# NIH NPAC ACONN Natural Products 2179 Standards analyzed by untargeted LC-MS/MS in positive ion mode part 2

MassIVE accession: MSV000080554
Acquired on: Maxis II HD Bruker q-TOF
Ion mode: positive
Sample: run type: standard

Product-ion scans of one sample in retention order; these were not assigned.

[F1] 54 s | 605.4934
137.924  0.085, 152.948  0.382, 155.935  0.144, 170.958  1.000, 173.946  0.118, 489.479  0.095, 545.489  0.885, 545.986  0.207, 546.491  0.080, 575.494  0.199

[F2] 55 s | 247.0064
90.904  0.215, 125.001  0.269, 143.012  0.480, 143.983  0.513, 153.895  0.365, 159.008  1.000, 168.990  0.287, 171.903  0.234, 186.929  0.612, 187.002  0.854

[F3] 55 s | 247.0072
125.002  0.171, 140.996  0.196, 143.012  0.391, 143.984  0.341, 153.894  0.260, 159.008  1.000, 168.993  0.165, 171.906  0.233, 186.928  0.296, 187.004  0.689

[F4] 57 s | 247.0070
125.001  0.274, 140.998  0.321, 143.012  0.503, 143.984  0.265, 159.008  1.000, 168.918  0.243, 168.992  0.362, 171.904  0.354, 186.928  0.285, 187.002  0.661

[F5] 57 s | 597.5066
172.997  0.076, 256.968  0.082, 507.495  0.090, 519.489  0.141, 528.498  1.000, 528.996  0.327, 537.504  0.233, 537.997  0.120, 545.487  0.093, 565.968  0.096

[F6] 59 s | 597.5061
95.010  0.136, 498.494  0.101, 507.499  0.105, 519.491  0.255, 520.006  0.102, 528.496  1.000, 529.005  0.323, 537.504  0.091, 545.469  0.107, 565.969  0.219

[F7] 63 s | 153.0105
78.998  0.203, 90.981  0.141, 97.008  1.000, 101.015  0.464, 104.996  0.147, 108.988  0.262, 110.020  0.298, 120.992  0.145, 140.980  0.436, 141.018  0.401

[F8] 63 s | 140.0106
78.995  0.576, 80.992  0.325, 88.993  0.480, 90.990  0.235, 97.004  1.000, 99.004  0.552, 118.994  0.256, 123.974  0.237, 124.969  0.253, 125.954  0.232

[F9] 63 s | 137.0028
71.988  0.076, 77.987  0.105, 80.010  0.077, 86.003  0.227, 86.993  1.000, 95.009  0.676, 95.998  0.679, 97.001  0.089, 99.989  0.077, 104.015  0.463

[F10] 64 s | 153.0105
78.996  0.341, 79.019  0.124, 97.008  1.000, 104.995  0.149, 109.012  0.184, 110.018  0.106, 118.016  0.121, 123.006  0.113, 140.981  0.187, 141.018  0.171

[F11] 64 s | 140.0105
78.997  0.152, 79.024  0.064, 80.982  0.097, 97.007  1.000, 99.004  0.373, 101.994  0.179, 117.015  0.084, 119.015  0.078, 120.994  0.073, 122.971  0.060

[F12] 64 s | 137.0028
76.989  0.064, 77.985  0.224, 86.001  0.383, 86.994  0.491, 95.010  0.706, 95.998  1.000, 97.009  0.098, 104.014  0.236, 116.006  0.142, 120.965  0.071

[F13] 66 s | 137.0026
77.987  0.272, 86.001  0.324, 86.992  0.675, 87.927  0.111, 87.998  0.101, 95.009  1.000, 95.997  0.590, 97.005  0.150, 104.014  0.473, 116.004  0.115

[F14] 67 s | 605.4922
137.928  0.127, 152.948  0.698, 155.935  0.281, 170.958  1.000, 188.967  0.175, 545.490  0.770, 545.988  0.288, 546.488  0.106, 565.963  0.126, 566.488  0.112

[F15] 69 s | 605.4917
152.949  0.323, 155.933  0.202, 170.958  1.000, 173.945  0.112, 188.968  0.213, 247.932  0.124, 545.489  0.758, 545.987  0.210, 546.490  0.171, 575.487  0.152

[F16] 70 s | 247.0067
125.002  0.425, 143.012  0.237, 143.982  0.380, 153.892  0.201, 159.009  1.000, 168.918  0.229, 168.992  0.282, 171.906  0.476, 186.929  0.405, 187.002  0.668

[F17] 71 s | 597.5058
136.975  0.113, 170.959  0.179, 172.998  0.126, 319.935  0.098, 518.844  0.074, 519.493  0.165, 528.497  1.000, 528.998  0.293, 529.485  0.128, 537.496  0.084

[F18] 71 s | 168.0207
78.013  0.133, 100.001  0.984, 101.007  0.159, 101.999  0.903, 102.998  0.154, 104.014  0.120, 108.017  0.475, 109.007  1.000, 110.995  0.150, 138.020  0.809

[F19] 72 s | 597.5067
170.959  0.222, 451.992  0.087, 498.494  0.106, 499.013  0.092, 519.488  0.235, 519.983  0.104, 528.496  1.000, 529.001  0.188, 537.497  0.119, 545.494  0.182

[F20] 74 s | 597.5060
170.956  0.130, 172.951  0.105, 451.962  0.148, 472.485  0.115, 498.497  0.119, 519.486  0.310, 528.498  1.000, 529.000  0.315, 529.499  0.236, 537.506  0.161

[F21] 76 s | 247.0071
140.997  0.122, 143.012  0.423, 143.984  0.253, 153.894  0.270, 159.007  1.000, 168.991  0.381, 171.904  0.543, 186.928  0.441, 187.003  0.542, 189.918  0.156

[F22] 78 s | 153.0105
78.995  0.204, 79.021  0.110, 90.955  0.129, 97.008  1.000, 104.995  0.316, 118.017  0.135, 123.010  0.377, 140.982  0.317, 141.016  0.353, 141.983  0.113

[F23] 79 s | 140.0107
96.008  0.229, 97.007  0.904, 99.005  1.000, 101.002  0.175, 101.992  0.113, 109.939  0.127, 110.010  0.514, 118.015  0.261, 122.942  0.113, 123.976  0.145

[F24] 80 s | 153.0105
78.995  0.185, 97.007  1.000, 104.994  0.136, 108.989  0.093, 109.012  0.210, 110.019  0.131, 123.011  0.154, 140.980  0.138, 141.016  0.162, 141.987  0.136

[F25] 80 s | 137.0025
74.011  0.089, 77.980  0.150, 86.003  0.239, 86.993  0.906, 87.929  0.086, 95.009  1.000, 95.999  0.523, 98.999  0.074, 104.014  0.422, 125.013  0.116

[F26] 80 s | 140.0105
78.999  0.370, 82.891  0.130, 86.988  0.161, 90.984  0.188, 97.007  1.000, 99.003  0.685, 108.991  0.111, 110.004  0.154, 124.967  0.436, 126.950  0.201

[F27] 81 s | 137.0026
76.994  0.118, 77.988  0.110, 81.999  0.070, 86.003  0.480, 86.992  0.824, 94.979  0.089, 95.009  1.000, 95.998  0.787, 97.004  0.106, 104.015  0.399

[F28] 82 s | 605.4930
123.992  0.116, 137.924  0.132, 152.947  0.446, 155.933  0.165, 170.958  1.000, 188.968  0.186, 536.481  0.166, 545.488  0.516, 545.981  0.194, 575.487  0.243

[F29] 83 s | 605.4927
152.948  0.447, 155.935  0.186, 170.958  1.000, 173.946  0.107, 188.970  0.142, 489.479  0.140, 536.479  0.091, 545.488  0.944, 545.993  0.160, 575.482  0.145

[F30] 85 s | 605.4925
152.948  0.568, 155.933  0.212, 170.959  1.000, 188.971  0.122, 247.934  0.105, 321.930  0.102, 545.490  0.753, 546.485  0.129, 565.964  0.095, 575.492  0.210

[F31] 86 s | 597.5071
247.932  0.073, 454.926  0.112, 507.494  0.121, 519.494  0.139, 519.665  0.072, 519.763  0.072, 528.496  1.000, 528.999  0.135, 545.956  0.094, 565.947  0.124

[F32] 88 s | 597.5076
152.946  0.095, 154.989  0.189, 321.934  0.087, 507.505  0.098, 518.940  0.088, 519.488  0.149, 528.496  1.000, 528.997  0.137, 537.495  0.250, 565.956  0.089

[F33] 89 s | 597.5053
170.954  0.210, 188.975  0.110, 395.485  0.183, 498.991  0.136, 519.493  0.424, 519.727  0.092, 528.501  1.000, 528.997  0.190, 537.505  0.188, 545.953  0.152

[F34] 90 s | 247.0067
125.003  0.195, 140.999  0.177, 143.012  0.402, 143.983  0.312, 153.895  0.238, 159.007  1.000, 168.991  0.278, 171.905  0.402, 186.929  0.680, 187.003  0.986

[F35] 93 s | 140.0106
78.996  0.443, 80.019  0.192, 95.996  0.182, 97.008  1.000, 99.005  0.356, 106.958  0.172, 106.994  0.169, 118.994  0.169, 124.967  0.732, 125.973  0.250

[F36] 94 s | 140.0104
78.998  0.272, 80.993  0.340, 88.986  0.264, 97.008  0.674, 97.989  0.138, 99.004  1.000, 108.998  0.219, 109.985  0.120, 110.008  0.259, 124.967  0.607

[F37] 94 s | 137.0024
76.998  0.115, 86.003  0.153, 86.993  0.740, 87.928  0.153, 95.009  0.846, 95.999  1.000, 104.014  0.235, 105.015  0.111, 116.009  0.110, 116.998  0.119

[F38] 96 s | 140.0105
78.994  0.484, 80.994  0.259, 86.988  0.241, 97.009  1.000, 98.025  0.224, 99.006  0.635, 110.010  0.225, 118.993  0.227, 124.966  0.463, 131.993  0.211

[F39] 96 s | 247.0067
140.996  0.201, 143.012  0.401, 143.984  0.298, 159.008  1.000, 168.918  0.168, 168.993  0.262, 171.906  0.363, 186.929  0.586, 187.004  0.764, 189.917  0.180

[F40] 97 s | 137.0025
77.987  0.167, 78.991  0.056, 86.002  0.275, 86.992  0.748, 95.009  0.726, 95.999  1.000, 97.001  0.066, 102.944  0.053, 104.015  0.548, 113.024  0.051

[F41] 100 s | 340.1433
83.060  0.434, 110.071  1.000, 130.066  0.690, 132.043  0.373, 136.051  0.256, 157.077  0.577, 267.127  0.343, 294.135  0.562, 322.129  0.759, 340.142  0.710

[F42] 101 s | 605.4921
137.924  0.131, 152.947  0.417, 155.935  0.230, 170.959  0.904, 188.969  0.231, 545.490  1.000, 545.988  0.181, 546.495  0.134, 566.484  0.108, 575.491  0.175

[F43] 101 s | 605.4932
137.923  0.127, 152.947  0.307, 155.934  0.164, 170.960  1.000, 188.964  0.085, 247.934  0.101, 545.486  0.512, 545.984  0.174, 546.491  0.170, 575.486  0.174

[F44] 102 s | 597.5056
170.960  0.209, 172.995  0.191, 321.933  0.142, 442.487  0.139, 498.498  0.167, 507.498  0.251, 519.491  0.548, 528.496  1.000, 528.996  0.250, 545.494  0.169

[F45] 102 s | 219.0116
78.996  0.054, 90.953  0.071, 97.009  0.065, 125.972  0.062, 141.000  0.089, 143.984  0.474, 153.927  0.050, 159.008  1.000, 161.083  0.047, 219.010  0.129

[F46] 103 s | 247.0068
90.902  0.297, 140.997  0.224, 143.013  0.617, 143.983  0.548, 153.896  0.276, 159.007  1.000, 168.990  0.319, 171.904  0.262, 186.930  0.715, 187.003  0.611

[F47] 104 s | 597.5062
172.999  0.082, 433.950  0.070, 498.497  0.090, 508.029  0.080, 519.486  0.439, 528.493  1.000, 529.002  0.333, 529.497  0.077, 537.508  0.132, 565.959  0.077

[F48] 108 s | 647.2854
110.072  0.091, 130.065  0.189, 167.092  0.086, 195.088  0.330, 224.118  0.055, 324.146  1.000, 325.149  0.181

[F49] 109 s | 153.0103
78.996  0.400, 97.008  1.000, 101.013  0.373, 108.991  0.147, 109.011  0.121, 110.020  0.255, 123.011  0.357, 139.002  0.239, 140.978  0.222, 141.017  0.348

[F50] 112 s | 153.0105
78.996  0.313, 97.008  1.000, 101.016  0.188, 104.994  0.156, 109.011  0.102, 110.021  0.102, 123.008  0.142, 140.980  0.234, 141.018  0.223, 141.989  0.102

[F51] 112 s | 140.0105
76.962  0.102, 78.995  0.329, 97.007  0.679, 99.004  1.000, 104.960  0.177, 109.010  0.159, 117.014  0.118, 119.016  0.176, 124.965  0.551, 125.971  0.166

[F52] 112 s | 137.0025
77.988  0.266, 86.003  0.222, 86.993  0.978, 87.927  0.081, 89.976  0.068, 95.008  1.000, 95.999  0.834, 104.013  0.406, 105.011  0.111, 116.006  0.109

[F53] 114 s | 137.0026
77.987  0.143, 86.006  0.192, 86.992  0.636, 87.996  0.096, 95.009  0.778, 95.999  1.000, 97.005  0.202, 104.013  0.311, 116.005  0.235, 125.010  0.198

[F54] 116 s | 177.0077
86.003  0.317, 86.999  0.169, 95.009  1.000, 96.005  0.283, 104.015  0.580, 105.012  0.134, 116.006  0.203, 117.003  0.155, 118.000  0.138, 125.012  0.102

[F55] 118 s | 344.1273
130.067  0.066, 183.092  0.792, 184.096  0.063, 185.108  0.417, 186.112  0.056, 211.087  0.967, 212.093  0.162, 229.098  1.000, 230.098  0.142, 344.126  0.352

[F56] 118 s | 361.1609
197.109  0.289, 199.123  0.332, 211.087  0.368, 212.092  0.265, 225.103  0.402, 226.107  0.394, 243.112  0.282, 244.118  0.322, 253.098  0.257, 361.159  1.000

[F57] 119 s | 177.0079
86.002  0.179, 95.010  1.000, 96.007  0.419, 104.015  0.449, 105.013  0.119, 116.006  0.226, 117.004  0.140, 118.000  0.093, 125.011  0.094, 147.006  0.093

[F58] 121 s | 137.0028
77.987  0.173, 86.002  0.206, 86.992  0.981, 95.009  0.800, 95.999  1.000, 97.006  0.080, 104.014  0.383, 108.013  0.068, 120.961  0.087, 125.014  0.097

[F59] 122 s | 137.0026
77.988  0.214, 86.002  0.375, 86.993  0.914, 95.009  1.000, 95.998  0.626, 97.002  0.069, 99.006  0.081, 104.015  0.319, 108.013  0.092, 116.007  0.136

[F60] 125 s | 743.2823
137.061  0.049, 277.086  0.116, 295.097  0.119, 307.097  0.110, 325.107  0.130, 336.124  0.075, 337.131  0.110, 354.134  0.205, 372.144  1.000, 373.148  0.161
